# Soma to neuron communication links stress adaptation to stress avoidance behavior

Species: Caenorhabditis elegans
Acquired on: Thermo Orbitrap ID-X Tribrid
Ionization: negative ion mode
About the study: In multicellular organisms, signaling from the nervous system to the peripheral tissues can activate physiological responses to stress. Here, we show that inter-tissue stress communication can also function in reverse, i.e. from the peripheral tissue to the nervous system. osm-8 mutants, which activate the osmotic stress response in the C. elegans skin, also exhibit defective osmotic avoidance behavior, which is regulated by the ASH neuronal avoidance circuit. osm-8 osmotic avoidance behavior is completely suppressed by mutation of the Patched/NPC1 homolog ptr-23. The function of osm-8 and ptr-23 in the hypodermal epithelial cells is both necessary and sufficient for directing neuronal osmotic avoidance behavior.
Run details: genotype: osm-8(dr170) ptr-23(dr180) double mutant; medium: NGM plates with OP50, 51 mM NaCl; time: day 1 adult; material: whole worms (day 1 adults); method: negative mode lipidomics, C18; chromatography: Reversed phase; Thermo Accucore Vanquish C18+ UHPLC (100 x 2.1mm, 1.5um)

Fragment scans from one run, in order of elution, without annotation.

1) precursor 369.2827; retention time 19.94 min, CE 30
369.283 100
59.014 24
99.009 18
61.200 11
124.327 10
58.751 10
51.222 9

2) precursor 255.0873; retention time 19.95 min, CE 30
173.045 100

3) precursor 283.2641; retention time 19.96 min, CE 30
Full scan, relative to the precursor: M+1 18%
283.264 100
283.198 1
283.346 1
283.330 1

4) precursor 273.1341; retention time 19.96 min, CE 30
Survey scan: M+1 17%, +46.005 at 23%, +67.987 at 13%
59.014 100
273.136 83
213.077 75
87.009 53
136.052 25

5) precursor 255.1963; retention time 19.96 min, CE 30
255.233 100
255.199 5
255.162 1

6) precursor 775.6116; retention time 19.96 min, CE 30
305.249 100
715.591 66
306.252 22
716.599 15
152.996 15
441.241 8
303.235 7
118.012 6
107.147 5

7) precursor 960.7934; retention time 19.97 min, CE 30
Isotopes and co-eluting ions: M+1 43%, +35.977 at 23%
806.423 100
739.848 89
225.796 87
618.548 84
106.958 78

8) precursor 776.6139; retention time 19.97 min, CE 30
305.248 100
716.592 79
306.253 47
389.253 17
717.582 12
414.791 12
441.234 11
226.758 11
292.077 10
515.426 10

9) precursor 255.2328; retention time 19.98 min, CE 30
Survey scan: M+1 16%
255.233 100
173.045 1

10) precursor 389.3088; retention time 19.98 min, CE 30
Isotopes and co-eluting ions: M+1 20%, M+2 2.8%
59.014 100
369.285 2
87.009 1

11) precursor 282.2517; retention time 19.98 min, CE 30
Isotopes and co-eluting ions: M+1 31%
282.252 100
201.027 6
63.508 6
158.430 5
96.956 5

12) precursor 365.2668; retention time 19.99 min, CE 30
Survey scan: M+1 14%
283.264 100
365.268 15
59.014 8
166.104 8
150.064 7

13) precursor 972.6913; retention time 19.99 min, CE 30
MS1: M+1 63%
269.248 100
255.236 78
238.620 63
831.157 60

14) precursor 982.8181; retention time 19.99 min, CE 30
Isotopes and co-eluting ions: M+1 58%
281.249 100
982.814 92
267.233 80
269.250 15
267.199 12
282.251 11
295.265 9
268.236 9
234.103 7
732.569 7
700.540 6
394.988 6
156.892 6

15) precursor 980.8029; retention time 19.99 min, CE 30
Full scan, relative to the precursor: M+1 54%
267.233 100
980.797 93
279.232 61
281.249 31
295.264 23
280.235 16
268.240 13
497.917 13
266.222 11
218.058 10

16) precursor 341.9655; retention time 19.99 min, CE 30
112.985 100
68.996 26
59.014 16
58.995 12
243.020 9

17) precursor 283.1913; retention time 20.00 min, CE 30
283.264 100
283.199 1
283.347 1

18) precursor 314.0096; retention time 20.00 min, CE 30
59.014 100
196.955 74
87.009 73
253.988 53

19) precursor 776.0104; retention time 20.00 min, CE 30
305.249 100
715.594 72
716.597 34
306.254 16
152.996 12
441.240 8
101.141 5
313.143 5
109.049 5
312.936 5

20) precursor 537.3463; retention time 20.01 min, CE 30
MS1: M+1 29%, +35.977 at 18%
59.014 100
477.325 74
509.793 27
276.296 23

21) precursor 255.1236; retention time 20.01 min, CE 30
255.124 100
173.045 76

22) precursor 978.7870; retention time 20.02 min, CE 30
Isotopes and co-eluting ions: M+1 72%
279.232 100
265.218 44
978.793 44
267.232 29
209.076 12

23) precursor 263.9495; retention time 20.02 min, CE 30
84.371 100
146.087 97
58.316 87
78.501 82

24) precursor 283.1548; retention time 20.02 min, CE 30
283.264 100
283.199 1
283.346 1

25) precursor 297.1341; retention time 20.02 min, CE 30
121.030 100

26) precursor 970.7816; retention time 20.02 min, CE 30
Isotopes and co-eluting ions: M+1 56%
241.218 100
269.249 78
283.263 46
970.783 46
255.232 40
608.593 38
197.847 37
188.903 34
568.542 33

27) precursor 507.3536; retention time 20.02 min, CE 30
59.014 100
447.333 30
60.031 29
61.988 26

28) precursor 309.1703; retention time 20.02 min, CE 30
67.487 100
130.894 99
144.396 98
193.401 91
135.619 87

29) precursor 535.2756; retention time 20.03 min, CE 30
330.894 100
79.913 86
353.805 83
265.031 80

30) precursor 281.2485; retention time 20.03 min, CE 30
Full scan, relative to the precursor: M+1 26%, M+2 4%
281.248 100
116.972 1

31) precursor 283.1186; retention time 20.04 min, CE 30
283.264 100
282.252 1
283.199 1

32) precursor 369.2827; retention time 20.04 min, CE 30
369.287 100
59.014 34
99.009 26
240.192 13
190.839 12
175.790 11

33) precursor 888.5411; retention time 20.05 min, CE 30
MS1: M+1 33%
154.946 100
190.141 93

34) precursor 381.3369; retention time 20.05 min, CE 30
381.338 100
201.985 32
121.030 30
159.203 30
176.806 28

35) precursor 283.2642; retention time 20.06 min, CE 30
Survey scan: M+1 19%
283.264 100
283.198 1
283.346 1

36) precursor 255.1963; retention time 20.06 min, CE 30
255.233 100
255.199 5
255.123 1

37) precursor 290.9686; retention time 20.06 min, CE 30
61.988 100
59.014 9
188.931 3

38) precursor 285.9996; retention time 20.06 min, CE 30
59.014 100
225.978 17
223.092 14
261.964 11

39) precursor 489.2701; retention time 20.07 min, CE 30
59.014 100
87.009 60
209.116 49
79.872 49
337.321 45

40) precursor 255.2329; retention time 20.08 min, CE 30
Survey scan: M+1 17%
255.233 100
255.199 5
255.162 1
255.304 1
255.287 1
255.123 1

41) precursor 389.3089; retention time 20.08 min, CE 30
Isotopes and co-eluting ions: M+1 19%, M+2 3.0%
59.014 100
369.284 2

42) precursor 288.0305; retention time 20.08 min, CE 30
59.014 100
227.973 14
203.973 10
185.962 5
228.980 5
229.987 1

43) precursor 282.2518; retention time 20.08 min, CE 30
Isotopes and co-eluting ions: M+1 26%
282.252 100
114.842 6
190.148 5

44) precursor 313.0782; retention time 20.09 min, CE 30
91.022 100
59.014 38
177.011 10
215.233 9
53.928 9
173.998 9
95.880 8
134.164 8

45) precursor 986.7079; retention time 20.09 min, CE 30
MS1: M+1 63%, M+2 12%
269.249 100
888.215 41
142.887 37
158.845 32

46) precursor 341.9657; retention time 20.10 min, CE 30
112.985 100
68.996 22
202.143 11
123.147 11
59.976 11

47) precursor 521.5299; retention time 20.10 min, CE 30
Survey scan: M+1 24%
521.530 100
61.988 11
415.242 7
404.087 6
132.031 6

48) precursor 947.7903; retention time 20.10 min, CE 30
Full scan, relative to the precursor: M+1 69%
155.605 100
290.344 96
107.576 95

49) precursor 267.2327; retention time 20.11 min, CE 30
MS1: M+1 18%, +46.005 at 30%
267.233 100
87.009 7
64.597 6
60.411 6

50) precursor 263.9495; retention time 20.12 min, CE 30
72.219 100
196.214 100
57.392 95
59.250 94
191.652 94
149.351 90
139.184 76

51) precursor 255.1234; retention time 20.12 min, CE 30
255.123 100
173.046 84

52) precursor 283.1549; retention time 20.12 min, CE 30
283.264 100
283.198 1

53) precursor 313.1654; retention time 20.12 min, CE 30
91.022 100
59.014 70
116.020 24
184.904 23
283.956 22

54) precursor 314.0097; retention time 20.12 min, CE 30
196.956 100
87.009 85
59.014 75
66.966 67
255.972 64
65.030 63

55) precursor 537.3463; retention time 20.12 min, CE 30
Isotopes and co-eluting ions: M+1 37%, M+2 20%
59.014 100
477.328 95
286.221 27

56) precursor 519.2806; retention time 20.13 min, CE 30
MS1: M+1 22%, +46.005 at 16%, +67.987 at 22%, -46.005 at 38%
112.986 100
169.659 53
151.822 52
90.146 52

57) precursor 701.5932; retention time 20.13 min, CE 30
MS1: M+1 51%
641.571 100
447.160 28
278.015 23
108.018 23
278.269 22
293.260 22
94.961 20

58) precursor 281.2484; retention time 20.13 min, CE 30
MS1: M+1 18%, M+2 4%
281.249 100
116.972 1

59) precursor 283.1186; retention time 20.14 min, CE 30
283.264 100
282.253 1
283.199 1
283.346 1

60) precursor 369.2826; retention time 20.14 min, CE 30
369.283 100
59.014 29
99.009 18
57.026 10
115.031 10
125.843 9
62.060 9

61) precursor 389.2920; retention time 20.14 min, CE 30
59.014 100
369.284 1

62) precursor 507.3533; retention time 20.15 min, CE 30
59.014 100
61.988 36
346.687 33
263.228 30
341.243 27

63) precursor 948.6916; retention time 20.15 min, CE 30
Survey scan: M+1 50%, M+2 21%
377.313 100
151.039 94
180.594 90
211.201 82
